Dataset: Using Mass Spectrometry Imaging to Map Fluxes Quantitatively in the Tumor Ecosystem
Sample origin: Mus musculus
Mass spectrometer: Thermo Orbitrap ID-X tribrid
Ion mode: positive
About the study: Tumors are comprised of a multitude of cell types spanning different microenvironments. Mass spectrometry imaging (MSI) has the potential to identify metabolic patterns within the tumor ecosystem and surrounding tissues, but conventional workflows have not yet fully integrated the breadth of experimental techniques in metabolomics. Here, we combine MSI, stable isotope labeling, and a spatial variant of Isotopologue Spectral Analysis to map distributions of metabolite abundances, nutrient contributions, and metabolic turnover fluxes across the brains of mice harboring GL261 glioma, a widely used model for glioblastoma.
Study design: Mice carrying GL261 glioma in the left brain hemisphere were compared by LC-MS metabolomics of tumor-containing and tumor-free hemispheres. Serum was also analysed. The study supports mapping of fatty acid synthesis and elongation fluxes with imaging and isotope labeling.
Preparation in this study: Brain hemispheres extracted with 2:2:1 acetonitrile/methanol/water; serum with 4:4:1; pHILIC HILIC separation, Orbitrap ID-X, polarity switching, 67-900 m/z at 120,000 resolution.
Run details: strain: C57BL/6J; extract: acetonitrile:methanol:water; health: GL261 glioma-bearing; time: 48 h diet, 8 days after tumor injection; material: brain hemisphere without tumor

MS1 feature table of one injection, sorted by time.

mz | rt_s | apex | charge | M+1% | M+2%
123.964 | 171 | 8.3e3 | - | - | -
100.075 | 171 | 7.0e3 | - | - | -
206.139 | 171 | 6.7e3 | - | - | -
80.024 | 171 | 5.7e3 | - | - | -
790.622 | 171 | 4.5e3 | - | - | -
74.096 | 171 | 4.5e3 | - | - | -
132.138 | 171 | 3.9e3 | - | - | -
127.087 | 171 | 3.2e3 | - | - | -
235.913 | 171 | 3.1e3 | - | - | -
121.086 | 172 | 1.5e4 | - | - | -
210.134 | 172 | 1.2e4 | - | - | -
752.558 | 172 | 1.0e4 | - | - | -
90.091 | 172 | 9.9e3 | - | - | -
835.604 | 172 | 4.6e3 | - | - | -
214.253 | 172 | 4.1e3 | - | - | -
87.044 | 172 | 4.0e3 | - | - | -
109.076 | 172 | 3.8e3 | - | - | -
113.107 | 172 | 3.1e3 | - | - | -
150.055 | 172 | 2.8e3 | - | - | -
105.045 | 174 | 5.1e4 | 1 | 7 | -
212.092 | 174 | 4.1e4 | 1 | 10 | -
115.070 | 174 | 3.5e4 | 1 | 16 | -
90.021 | 174 | 8.8e3 | - | - | -
115.063 | 174 | 7.5e3 | - | - | -
118.065 | 174 | 7.1e3 | - | - | -
206.154 | 174 | 6.5e3 | - | - | -
765.526 | 174 | 5.4e3 | - | - | -
107.060 | 174 | 5.4e3 | - | - | -
415.212 | 174 | 5.3e3 | - | - | -
325.154 | 174 | 5.2e3 | - | - | -
110.060 | 174 | 4.3e3 | - | - | -
488.358 | 174 | 3.6e3 | - | - | -
91.054 | 174 | 3.0e3 | - | - | -
130.050 | 176 | 1.4e4 | - | - | -
133.063 | 176 | 1.2e4 | - | - | -
368.137 | 176 | 7.6e3 | - | - | -
111.055 | 176 | 7.3e3 | - | - | -
794.560 | 176 | 4.8e3 | - | - | -
365.207 | 176 | 4.4e3 | - | - | -
88.076 | 176 | 4.3e3 | - | - | -
536.166 | 176 | 4.2e3 | - | - | -
361.366 | 176 | 4.0e3 | - | - | -
217.107 | 176 | 3.1e3 | - | - | -
239.149 | 176 | 3.0e3 | - | - | -
724.527 | 176 | 2.9e3 | - | - | -
784.581 | 176 | 2.8e3 | - | - | -
123.055 | 178 | 3.9e4 | - | - | -
93.045 | 178 | 1.0e4 | - | - | -
148.097 | 178 | 6.0e3 | - | - | -
110.071 | 178 | 4.6e3 | - | - | -
117.032 | 178 | 3.4e3 | - | - | -
81.044 | 180 | 4.5e4 | - | - | -
132.056 | 180 | 1.3e4 | - | - | -
469.938 | 180 | 8.8e3 | - | - | -
89.060 | 180 | 7.5e3 | - | - | -
158.154 | 180 | 7.4e3 | - | - | -
123.080 | 180 | 7.0e3 | - | - | -
729.590 | 180 | 3.8e3 | - | - | -
78.009 | 180 | 2.9e3 | - | - | -
728.558 | 180 | 2.5e3 | - | - | -
192.138 | 180 | 2.2e3 | - | - | -
114.091 | 182 | 2.0e4 | - | - | -
75.010 | 182 | 5.2e3 | - | - | -
162.022 | 182 | 3.3e3 | - | - | -
775.546 | 182 | 2.7e3 | - | - | -
403.233 | 182 | 2.3e3 | - | - | -
106.040 | 182 | 2.3e3 | - | - | -
474.893 | 182 | 2.2e3 | - | - | -
330.060 | 184 | 2.5e4 | - | - | -
146.980 | 184 | 2.5e4 | - | - | -
166.072 | 184 | 2.5e4 | - | - | -
271.092 | 184 | 1.0e4 | 1 | 13 | -
199.180 | 184 | 5.9e3 | - | - | -
120.081 | 184 | 4.8e3 | - | - | -
96.044 | 184 | 4.4e3 | - | - | -
117.032 | 184 | 3.8e3 | - | - | -
145.985 | 184 | 3.4e3 | - | - | -
547.915 | 184 | 3.3e3 | - | - | -
400.244 | 184 | 2.8e3 | - | - | -
383.217 | 184 | 2.8e3 | - | - | -
740.522 | 184 | 2.7e3 | - | - | -
468.941 | 184 | 2.5e3 | - | - | -
233.915 | 184 | 2.5e3 | - | - | -
171.113 | 186 | 5.0e4 | - | - | -
106.053 | 186 | 1.4e4 | - | - | -
83.060 | 186 | 8.0e3 | - | - | -
103.075 | 186 | 7.6e3 | - | - | -
113.034 | 186 | 7.3e3 | - | - | -
198.087 | 186 | 6.3e3 | - | - | -
82.048 | 186 | 6.0e3 | - | - | -
74.060 | 186 | 5.8e3 | - | - | -
91.054 | 186 | 4.3e3 | - | - | -
72.081 | 186 | 4.2e3 | - | - | -
128.071 | 186 | 4.2e3 | - | - | -
204.123 | 186 | 3.9e3 | - | - | -
250.051 | 186 | 3.1e3 | - | - | -
169.086 | 186 | 2.7e3 | - | - | -
111.080 | 186 | 2.6e3 | - | - | -
838.552 | 186 | 2.6e3 | - | - | -
151.096 | 188 | 5.2e3 | - | - | -
80.024 | 188 | 4.4e3 | - | - | -
312.362 | 188 | 3.3e3 | - | - | -
573.912 | 188 | 2.9e3 | - | - | -
77.013 | 188 | 2.5e3 | - | - | -
308.091 | 188 | 2.1e3 | - | - | -
113.035 | 190 | 1.5e4 | - | - | -
88.112 | 190 | 1.2e4 | - | - | -
189.087 | 190 | 1.1e4 | - | - | -
112.051 | 190 | 9.0e3 | - | - | -
179.048 | 190 | 7.1e3 | - | - | -
95.060 | 190 | 7.0e3 | - | - | -
184.060 | 190 | 6.1e3 | - | - | -
274.092 | 190 | 5.3e3 | - | - | -
276.180 | 190 | 4.4e3 | - | - | -
427.028 | 190 | 4.3e3 | - | - | -
240.142 | 190 | 3.9e3 | - | - | -
289.040 | 190 | 3.9e3 | - | - | -
391.961 | 190 | 3.6e3 | - | - | -
152.082 | 190 | 3.6e3 | - | - | -
313.176 | 190 | 3.3e3 | - | - | -
203.183 | 190 | 2.6e3 | - | - | -
79.029 | 190 | 2.4e3 | - | - | -
150.113 | 192 | 4.9e4 | 1 | 5 | -
219.098 | 192 | 3.2e4 | 1 | 11 | -
119.035 | 192 | 1.7e4 | - | - | -
132.102 | 192 | 1.3e4 | - | - | -
269.124 | 192 | 1.1e4 | - | - | -
449.010 | 192 | 1.1e4 | - | - | -
188.070 | 192 | 7.4e3 | - | - | -
245.077 | 192 | 6.9e3 | - | - | -
118.123 | 192 | 5.9e3 | - | - | -
110.071 | 192 | 5.7e3 | - | - | -
86.096 | 192 | 4.7e3 | - | - | -
93.034 | 192 | 4.3e3 | - | - | -
158.117 | 192 | 4.3e3 | - | - | -
131.048 | 192 | 4.1e3 | - | - | -
371.032 | 192 | 4.1e3 | - | - | -
126.055 | 192 | 4.0e3 | - | - | -
97.065 | 192 | 3.8e3 | - | - | -
253.191 | 192 | 3.8e3 | - | - | -
332.185 | 192 | 3.5e3 | - | - | -
228.098 | 192 | 3.3e3 | - | - | -
576.411 | 192 | 2.9e3 | - | - | -
680.480 | 192 | 2.9e3 | - | - | -
172.133 | 192 | 2.8e3 | - | - | -
198.149 | 192 | 2.5e3 | - | - | -
144.065 | 192 | 2.4e3 | - | - | -
115.075 | 192 | 2.1e3 | - | - | -
198.087 | 194 | 1.2e4 | - | - | -
691.598 | 194 | 6.3e3 | - | - | -
175.001 | 194 | 5.2e3 | - | - | -
130.086 | 194 | 5.1e3 | - | - | -
206.154 | 194 | 5.0e3 | - | - | -
292.102 | 194 | 3.6e3 | - | - | -
832.585 | 194 | 2.8e3 | - | - | -
279.093 | 194 | 2.6e3 | - | - | -
251.185 | 194 | 2.2e3 | - | - | -
218.135 | 195 | 3.3e4 | - | - | -
333.335 | 195 | 1.8e4 | - | - | -
241.080 | 195 | 1.6e4 | - | - | -
137.040 | 195 | 1.5e4 | - | - | -
116.143 | 195 | 1.2e4 | - | - | -
80.045 | 195 | 8.7e3 | - | - | -
94.040 | 195 | 6.2e3 | - | - | -
217.118 | 195 | 5.9e3 | - | - | -
82.048 | 195 | 5.0e3 | - | - | -
162.112 | 195 | 4.9e3 | - | - | -
75.010 | 195 | 4.6e3 | - | - | -
563.067 | 195 | 4.5e3 | - | - | -
194.117 | 195 | 4.4e3 | - | - | -
239.994 | 195 | 4.3e3 | - | - | -
404.142 | 195 | 3.7e3 | - | - | -
140.082 | 195 | 2.7e3 | - | - | -
380.337 | 195 | 2.5e3 | - | - | -
119.035 | 197 | 4.2e4 | - | - | -
110.035 | 197 | 2.9e4 | - | - | -
137.038 | 197 | 1.4e4 | - | - | -
83.060 | 197 | 8.6e3 | - | - | -
137.053 | 197 | 8.1e3 | - | - | -
137.035 | 197 | 7.0e3 | - | - | -
107.060 | 197 | 6.5e3 | - | - | -
137.037 | 197 | 5.1e3 | - | - | -
137.085 | 197 | 4.4e3 | - | - | -
202.071 | 197 | 3.2e3 | - | - | -
191.102 | 197 | 2.9e3 | - | - | -
274.082 | 197 | 2.6e3 | - | - | -
620.437 | 197 | 2.4e3 | - | - | -
91.028 | 199 | 3.5e4 | - | - | -
295.066 | 199 | 1.5e4 | - | - | -
187.107 | 199 | 1.2e4 | - | - | -
240.109 | 199 | 1.1e4 | - | - | -
94.040 | 199 | 8.9e3 | - | - | -
175.002 | 199 | 8.7e3 | - | - | -
161.092 | 199 | 6.5e3 | - | - | -
335.006 | 199 | 6.3e3 | - | - | -
585.049 | 199 | 6.0e3 | - | - | -
273.079 | 199 | 5.3e3 | - | - | -
226.082 | 199 | 4.8e3 | - | - | -
137.058 | 199 | 3.5e3 | - | - | -
97.076 | 199 | 3.4e3 | - | - | -
229.155 | 201 | 3.1e4 | 1 | 14 | -
159.026 | 201 | 2.3e4 | - | - | -
138.041 | 201 | 1.5e4 | - | - | -
172.060 | 201 | 8.0e3 | - | - | -
241.151 | 201 | 7.2e3 | - | - | -
332.325 | 201 | 5.2e3 | - | - | -
110.034 | 201 | 4.5e3 | - | - | -
137.033 | 201 | 4.4e3 | - | - | -
219.138 | 201 | 3.9e3 | - | - | -
187.108 | 203 | 1.8e4 | - | - | -
137.041 | 203 | 1.6e4 | - | - | -
131.118 | 203 | 6.9e3 | - | - | -
334.338 | 203 | 2.6e3 | - | - | -
439.353 | 205 | 4.9e4 | 1 | 28 | -
211.069 | 205 | 3.5e4 | - | - | -
120.081 | 205 | 1.9e4 | - | - | -
190.107 | 205 | 1.6e4 | - | - | -
139.050 | 205 | 1.3e4 | - | - | -
116.143 | 205 | 1.2e4 | - | - | -
74.096 | 205 | 7.5e3 | - | - | -
80.045 | 205 | 6.6e3 | - | - | -
172.116 | 205 | 5.3e3 | - | - | -
141.066 | 205 | 4.0e3 | - | - | -
423.183 | 205 | 4.0e3 | - | - | -
84.044 | 207 | 8.5e3 | - | - | -
103.075 | 207 | 7.9e3 | - | - | -
88.076 | 207 | 5.2e3 | - | - | -
139.061 | 207 | 4.9e3 | - | - | -
129.066 | 207 | 4.9e3 | - | - | -
116.037 | 207 | 4.7e3 | - | - | -
80.037 | 207 | 4.4e3 | - | - | -
171.076 | 207 | 3.7e3 | - | - | -
147.076 | 207 | 2.9e3 | - | - | -
202.144 | 207 | 2.9e3 | - | - | -
113.059 | 207 | 2.1e3 | - | - | -
130.050 | 209 | 2.9e4 | - | - | -
172.060 | 209 | 1.6e4 | - | - | -
123.100 | 209 | 8.2e3 | - | - | -
451.927 | 209 | 5.5e3 | - | - | -
121.966 | 211 | 1.0e4 | - | - | -
116.071 | 211 | 6.1e3 | - | - | -
90.021 | 211 | 6.1e3 | - | - | -
194.117 | 211 | 4.8e3 | - | - | -
168.069 | 211 | 3.3e3 | - | - | -
676.208 | 211 | 2.8e3 | - | - | -
268.099 | 213 | 3.0e4 | - | - | -
76.076 | 213 | 1.5e4 | - | - | -
144.980 | 213 | 1.3e4 | - | - | -
144.102 | 213 | 1.1e4 | - | - | -
90.091 | 213 | 9.6e3 | - | - | -
95.060 | 213 | 9.6e3 | - | - | -
102.046 | 213 | 9.3e3 | - | - | -
301.139 | 213 | 9.0e3 | - | - | -
302.125 | 213 | 7.1e3 | - | - | -
89.060 | 213 | 6.7e3 | - | - | -
115.086 | 213 | 6.6e3 | - | - | -
284.295 | 213 | 5.4e3 | - | - | -
547.916 | 213 | 4.7e3 | - | - | -
522.597 | 213 | 4.6e3 | - | - | -
80.024 | 213 | 4.3e3 | - | - | -
470.937 | 213 | 4.1e3 | - | - | -
75.010 | 213 | 4.1e3 | - | - | -
366.319 | 213 | 3.6e3 | - | - | -
415.211 | 213 | 3.5e3 | - | - | -
391.960 | 213 | 3.4e3 | - | - | -
373.950 | 213 | 3.1e3 | - | - | -
290.269 | 213 | 3.0e3 | - | - | -
556.441 | 213 | 2.9e3 | - | - | -
552.871 | 213 | 2.8e3 | - | - | -
105.070 | 213 | 2.6e3 | - | - | -
124.059 | 213 | 2.6e3 | - | - | -
137.065 | 213 | 2.4e3 | - | - | -
103.053 | 215 | 3.3e4 | - | - | -
116.143 | 215 | 1.2e4 | - | - | -
106.053 | 215 | 1.2e4 | - | - | -
149.060 | 215 | 1.1e4 | - | - | -
239.175 | 215 | 1.0e4 | - | - | -
118.123 | 215 | 7.6e3 | - | - | -
123.080 | 215 | 7.3e3 | - | - | -
284.331 | 215 | 7.2e3 | - | - | -
152.057 | 215 | 4.7e3 | - | - | -
117.032 | 215 | 3.9e3 | - | - | -
219.097 | 215 | 3.0e3 | - | - | -
128.107 | 215 | 2.3e3 | - | - | -
115.087 | 217 | 1.5e4 | - | - | -
121.966 | 217 | 1.3e4 | - | - | -
118.086 | 217 | 8.9e3 | - | - | -
304.294 | 217 | 6.5e3 | - | - | -
404.218 | 217 | 4.5e3 | - | - | -
72.081 | 217 | 4.2e3 | - | - | -
87.044 | 217 | 4.0e3 | - | - | -
763.603 | 217 | 3.5e3 | - | - | -
228.196 | 217 | 3.1e3 | - | - | -
162.022 | 217 | 2.6e3 | - | - | -
203.082 | 217 | 2.3e3 | - | - | -
150.077 | 217 | 2.1e3 | - | - | -
103.053 | 219 | 4.9e4 | - | - | -
91.054 | 219 | 3.4e4 | 1 | 8 | -
118.064 | 219 | 3.0e4 | - | - | -
131.049 | 219 | 1.6e4 | - | - | -
111.055 | 219 | 1.4e4 | - | - | -
244.064 | 219 | 6.6e3 | - | - | -
107.049 | 219 | 5.1e3 | - | - | -
522.003 | 219 | 4.2e3 | - | - | -
168.069 | 219 | 3.8e3 | - | - | -
442.207 | 219 | 2.7e3 | - | - | -
76.076 | 220 | 2.8e4 | - | - | -
365.316 | 220 | 1.2e4 | - | - | -
93.070 | 220 | 6.6e3 | - | - | -
781.256 | 220 | 5.0e3 | 1 | 42 | -
116.037 | 220 | 4.7e3 | - | - | -
113.071 | 220 | 4.4e3 | - | - | -
126.055 | 220 | 4.2e3 | - | - | -
119.073 | 220 | 4.1e3 | - | - | -
474.893 | 220 | 4.1e3 | - | - | -
117.032 | 220 | 3.8e3 | - | - | -
468.941 | 220 | 3.2e3 | - | - | -
190.086 | 220 | 2.8e3 | - | - | -
178.122 | 220 | 2.6e3 | - | - | -
428.373 | 220 | 2.3e3 | - | - | -
620.436 | 220 | 2.3e3 | - | - | -
616.177 | 222 | 2.6e4 | - | - | -
138.091 | 222 | 2.2e4 | - | - | -
83.060 | 222 | 1.3e4 | - | - | -
93.045 | 222 | 1.2e4 | - | - | -
139.047 | 222 | 1.1e4 | - | - | -
121.039 | 222 | 1.0e4 | - | - | -
116.071 | 222 | 1.0e4 | - | - | -
276.180 | 222 | 9.9e3 | - | - | -
123.080 | 222 | 9.4e3 | - | - | -
86.060 | 222 | 9.0e3 | - | - | -
108.068 | 222 | 7.2e3 | - | - | -
188.070 | 222 | 6.3e3 | - | - | -
99.055 | 222 | 5.5e3 | - | - | -
131.118 | 222 | 5.3e3 | - | - | -
227.139 | 222 | 4.9e3 | - | - | -
179.048 | 222 | 4.6e3 | - | - | -
233.915 | 222 | 4.5e3 | - | - | -
112.087 | 222 | 4.2e3 | - | - | -
110.071 | 222 | 4.2e3 | - | - | -
444.332 | 222 | 4.2e3 | - | - | -
88.076 | 222 | 4.1e3 | - | - | -
201.087 | 222 | 4.0e3 | - | - | -
235.913 | 222 | 4.0e3 | - | - | -
103.131 | 222 | 4.0e3 | - | - | -
180.102 | 222 | 3.9e3 | - | - | -
189.123 | 222 | 3.3e3 | - | - | -
105.040 | 222 | 2.8e3 | - | - | -
231.170 | 222 | 2.7e3 | - | - | -
251.185 | 222 | 2.7e3 | - | - | -
98.060 | 222 | 2.6e3 | - | - | -
282.279 | 222 | 2.4e3 | - | - | -
155.070 | 222 | 2.4e3 | - | - | -
371.315 | 222 | 2.4e3 | - | - | -
176.971 | 222 | 2.3e3 | - | - | -
181.122 | 222 | 2.3e3 | - | - | -
280.154 | 222 | 2.2e3 | - | - | -
80.049 | 224 | 3.7e4 | - | - | -
203.139 | 224 | 4.2e3 | - | - | -
132.138 | 224 | 3.8e3 | - | - | -
151.096 | 224 | 3.8e3 | - | - | -
809.586 | 224 | 2.7e3 | - | - | -
512.416 | 224 | 2.6e3 | - | - | -
146.980 | 226 | 4.0e4 | - | - | -
111.055 | 226 | 2.3e4 | - | - | -
112.049 | 226 | 1.7e4 | - | - | -
212.090 | 226 | 1.4e4 | - | - | -
95.060 | 226 | 1.3e4 | - | - | -
469.938 | 226 | 1.1e4 | - | - | -
80.045 | 226 | 7.5e3 | - | - | -
162.112 | 226 | 7.4e3 | - | - | -
90.021 | 226 | 5.7e3 | - | - | -
338.341 | 226 | 4.3e3 | - | - | -
93.034 | 226 | 4.1e3 | - | - | -
680.480 | 226 | 3.8e3 | - | - | -
97.065 | 226 | 3.1e3 | - | - | -
213.073 | 226 | 2.8e3 | - | - | -
163.075 | 226 | 2.8e3 | - | - | -
393.169 | 226 | 2.8e3 | - | - | -
787.603 | 226 | 2.7e3 | - | - | -
126.091 | 226 | 2.5e3 | - | - | -
160.097 | 226 | 2.4e3 | - | - | -
313.119 | 226 | 2.2e3 | - | - | -
102.128 | 228 | 4.9e4 | - | - | -
132.056 | 228 | 1.3e4 | - | - | -
617.180 | 228 | 1.1e4 | 1 | 21 | -
268.099 | 228 | 9.5e3 | - | - | -
103.075 | 228 | 7.4e3 | - | - | -
123.964 | 228 | 6.2e3 | - | - | -
108.068 | 228 | 5.5e3 | - | - | -
125.071 | 228 | 4.1e3 | - | - | -
217.034 | 228 | 3.3e3 | - | - | -
403.232 | 228 | 3.2e3 | - | - | -
228.098 | 228 | 3.1e3 | - | - | -
108.081 | 228 | 3.0e3 | - | - | -
149.023 | 228 | 2.9e3 | - | - | -
184.064 | 228 | 2.9e3 | - | - | -
115.075 | 228 | 2.6e3 | - | - | -
118.085 | 230 | 3.8e4 | - | - | -
132.101 | 230 | 1.9e4 | - | - | -
